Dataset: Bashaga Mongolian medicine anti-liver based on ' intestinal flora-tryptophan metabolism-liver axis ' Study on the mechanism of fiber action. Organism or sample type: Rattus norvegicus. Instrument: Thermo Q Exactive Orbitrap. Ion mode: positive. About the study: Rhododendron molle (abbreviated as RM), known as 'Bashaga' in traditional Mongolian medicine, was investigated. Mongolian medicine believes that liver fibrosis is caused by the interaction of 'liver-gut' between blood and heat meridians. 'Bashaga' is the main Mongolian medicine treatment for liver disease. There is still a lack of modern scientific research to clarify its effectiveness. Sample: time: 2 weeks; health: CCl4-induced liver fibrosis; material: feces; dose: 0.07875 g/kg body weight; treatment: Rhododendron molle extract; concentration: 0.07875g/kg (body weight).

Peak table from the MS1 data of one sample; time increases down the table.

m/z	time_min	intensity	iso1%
102.971	1.18	2.1e6	-
287.959	1.18	2.0e6	-
401.940	1.18	1.9e6	-
257.977	1.18	1.8e6	-
222.979	1.18	1.8e6	-
402.936	1.18	1.7e6	-
239.967	1.18	1.7e6	-
123.014	1.18	1.6e6	16
288.956	1.18	1.6e6	28
318.908	1.18	1.5e6	26
304.969	1.18	1.4e6	-
235.974	1.18	1.3e6	-
248.901	1.18	1.3e6	-
147.025	1.18	1.3e6	-
240.953	1.18	1.2e6	-
261.005	1.18	1.2e6	-
258.963	1.18	1.2e6	14
269.949	1.18	1.1e6	-
125.038	1.18	1.1e6	-
141.051	1.18	1.1e6	-
372.944	1.18	1.1e6	-
192.978	1.18	1.0e6	9
270.945	1.18	1.0e6	-
162.994	1.18	1.0e6	-
300.898	1.18	8.9e5	-
215.993	1.18	8.7e5	-
204.928	1.18	8.6e5	-
245.995	1.18	8.4e5	-
191.990	1.18	8.2e5	-
124.041	1.18	8.1e5	-
330.931	1.18	7.6e5	-
348.941	1.18	7.5e5	-
214.912	1.18	7.4e5	-
416.916	1.18	7.4e5	-
192.986	1.18	7.0e5	-
230.890	1.18	7.0e5	-
230.928	1.18	6.8e5	-
242.951	1.18	6.5e5	-
305.970	1.18	6.3e5	-
302.936	1.18	6.0e5	-
260.010	1.18	5.9e5	-
214.917	1.18	5.9e5	-
204.968	1.18	5.4e5	-
290.913	1.18	5.3e5	-
385.875	1.18	5.2e5	-
296.965	1.18	5.1e5	-
386.883	1.18	5.1e5	-
262.007	1.18	4.8e5	-
263.933	1.18	4.7e5	-
214.005	1.18	4.5e5	-
263.003	1.18	4.4e5	-
167.013	1.18	4.4e5	-
249.926	1.18	4.4e5	-
432.889	1.18	4.4e5	-
258.928	1.18	4.3e5	-
236.975	1.18	4.0e5	-
162.007	1.18	3.8e5	-
248.938	1.18	3.8e5	-
233.941	1.18	3.7e5	-
245.955	1.18	3.6e5	-
108.962	1.18	3.5e5	-
265.008	1.18	3.2e5	-
272.942	1.18	2.6e5	-
283.940	1.18	2.2e5	-
114.040	1.18	1.9e5	-
362.881	1.18	1.7e5	-
114.988	1.22	1.9e6	-
142.035	1.22	1.8e6	-
128.016	1.22	1.3e6	-
263.010	1.22	1.2e6	-
149.030	1.22	1.1e6	-
244.947	1.22	8.7e5	11
174.025	1.22	6.4e5	-
133.017	1.22	4.9e5	-
332.964	1.22	4.7e5	-
111.006	1.22	4.7e5	-
208.955	1.22	4.2e5	-
253.943	1.22	4.0e5	-
120.981	1.22	3.9e5	-
251.951	1.22	3.9e5	-
240.917	1.22	3.5e5	-
124.025	1.22	3.3e5	-
281.944	1.22	3.2e5	-
146.997	1.22	3.0e5	-
271.916	1.22	2.9e5	-
317.900	1.22	2.8e5	-
271.954	1.22	2.0e5	-
143.959	1.25	1.1e6	-
126.103	1.25	1.1e6	-
133.097	1.25	9.1e5	-
129.102	1.25	7.7e5	-
215.150	1.25	3.4e5	-
334.886	1.25	2.2e5	-
266.911	1.25	2.1e5	-
242.914	1.25	2.0e5	-
109.076	1.25	1.7e5	-
129.139	1.29	9.7e5	-
215.088	1.29	9.1e5	-
301.073	1.29	5.3e5	-
247.038	1.29	2.4e5	-
239.150	1.32	1.5e6	-
156.077	1.32	9.9e5	-
139.915	1.32	9.8e5	-
317.115	1.32	5.9e5	-
198.087	1.32	4.4e5	-
175.144	1.32	4.2e5	-
122.082	1.32	3.4e5	-
290.208	1.32	3.2e5	-
170.093	1.32	2.9e5	-
110.072	1.32	2.4e5	-
112.112	1.32	1.9e5	-
175.119	1.36	1.9e6	-
188.176	1.36	1.7e6	-
182.093	1.36	1.5e6	-
241.166	1.36	1.2e6	-
309.166	1.36	1.1e6	-
259.069	1.36	2.2e5	-
167.118	1.36	1.8e5	-
187.144	1.40	1.5e6	-
392.166	1.40	1.0e6	-
136.097	1.40	4.2e5	-
280.129	1.40	3.6e5	-
269.161	1.40	3.3e5	-
288.119	1.40	2.6e5	-
266.160	1.40	2.5e5	-
293.171	1.40	2.3e5	-
319.150	1.40	2.2e5	-
272.197	1.40	2.2e5	-
342.140	1.40	2.0e5	-
329.655	1.40	1.9e5	-
168.150	1.40	1.8e5	-
244.129	1.40	1.6e5	-
203.139	1.40	1.6e5	-
262.049	1.43	1.5e6	-
291.155	1.43	1.5e6	-
134.045	1.43	1.2e6	-
205.155	1.43	1.2e6	-
189.135	1.43	1.1e6	-
105.111	1.43	8.9e5	-
126.022	1.43	8.6e5	-
106.050	1.43	6.9e5	-
305.124	1.43	5.9e5	-
174.985	1.43	5.9e5	-
220.968	1.43	4.8e5	-
357.132	1.43	4.0e5	-
124.043	1.43	3.6e5	-
166.108	1.43	3.1e5	-
219.134	1.43	3.0e5	-
134.118	1.43	2.8e5	-
156.975	1.43	2.6e5	-
232.108	1.43	2.2e5	-
147.077	1.47	4.8e5	-
210.043	1.47	4.1e5	-
151.087	1.47	3.2e5	-
180.087	1.47	2.8e5	-
261.145	1.47	2.7e5	-
315.155	1.47	1.8e5	-
269.124	1.47	1.8e5	-
124.076	1.47	1.6e5	-
102.055	1.50	2.5e6	-
152.071	1.50	2.3e6	-
131.930	1.50	2.2e6	-
169.097	1.50	1.8e6	-
203.053	1.50	1.8e6	-
149.940	1.50	1.7e6	-
270.967	1.50	1.6e6	-
334.161	1.50	1.1e6	-
134.060	1.50	9.3e5	-
172.956	1.50	8.3e5	-
289.151	1.50	8.1e5	-
265.023	1.50	7.9e5	-
237.956	1.50	7.3e5	-
133.927	1.50	6.5e5	-
249.046	1.50	6.0e5	-
151.938	1.50	5.9e5	-
303.155	1.50	5.1e5	-
192.123	1.50	5.1e5	-
194.102	1.50	4.8e5	-
224.113	1.50	4.2e5	-
132.066	1.50	4.1e5	-
249.127	1.50	4.0e5	-
196.108	1.50	4.0e5	-
219.170	1.50	3.9e5	-
204.098	1.50	3.8e5	-
236.113	1.50	3.6e5	-
198.097	1.50	3.4e5	-
333.166	1.50	3.4e5	-
302.135	1.50	3.4e5	-
247.165	1.50	3.1e5	-
139.531	1.50	2.9e5	-
131.034	1.50	2.7e5	-
185.140	1.50	2.6e5	-
382.043	1.50	2.4e5	-
262.140	1.50	1.9e5	-
108.914	1.50	1.9e5	-
295.871	1.50	1.8e5	-
254.114	1.50	1.7e5	-
231.170	1.50	1.7e5	-
164.092	1.54	1.9e6	-
206.102	1.54	1.1e6	-
